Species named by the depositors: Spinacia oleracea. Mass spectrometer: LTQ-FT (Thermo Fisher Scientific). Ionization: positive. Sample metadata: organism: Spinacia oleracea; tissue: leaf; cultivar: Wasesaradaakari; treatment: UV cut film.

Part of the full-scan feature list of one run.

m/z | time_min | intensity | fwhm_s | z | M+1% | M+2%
309.998 | 54.25 | 3.0e4 | 104 | - | - | -
792.564 | 54.38 | 8.9e4 | 23 | 1 | 49 | 14
806.580 | 54.38 | 2.9e4 | 23 | 1 | 41 | -
1383.815 | 54.41 | 4.0e4 | 25 | 1 | 91 | 42
613.484 | 54.44 | 1.3e5 | 22 | 1 | 44 | 8
775.538 | 54.44 | 5.1e4 | 22 | 1 | 49 | 15
859.607 | 54.47 | 3.1e4 | 22 | 1 | 49 | 14
747.506 | 54.74 | 3.3e4 | 28 | 1 | 51 | -
585.453 | 54.78 | 8.1e4 | 28 | 1 | 40 | 7
1132.743 | 54.88 | 6.6e4 | 45 | 1 | 66 | 22
926.587 | 54.94 | 6.6e4 | 28 | 1 | 53 | 18
541.618 | 55.03 | 4.8e4 | 5 | - | - | -
691.041 | 55.03 | 3.8e4 | 10 | - | - | -
614.261 | 55.03 | 3.8e4 | 8 | - | - | -
552.836 | 55.03 | 3.1e4 | 10 | - | - | -
789.760 | 55.03 | 2.9e4 | 8 | - | - | -
609.281 | 55.06 | 1.8e6 | 8 | 1 | 31 | 5
810.416 | 55.06 | 1.7e6 | 6 | 2 | 84 | -
540.614 | 55.06 | 4.0e5 | 6 | 3 | 85 | -
308.001 | 55.06 | 2.8e5 | 8 | 1 | 12 | 93
1101.700 | 55.06 | 2.5e5 | 8 | 1 | 67 | 21
350.118 | 55.06 | 8.9e4 | 6 | - | - | -
311.995 | 55.06 | 7.4e4 | 9 | - | - | -
818.415 | 55.06 | 3.3e4 | 6 | 2 | 76 | -
235.181 | 55.08 | 1.5e5 | 10 | - | - | -
1360.765 | 55.08 | 5.2e4 | 11 | 2 | 119 | -
691.028 | 55.08 | 3.1e4 | 8 | - | - | -
614.250 | 55.08 | 2.9e4 | 8 | - | - | -
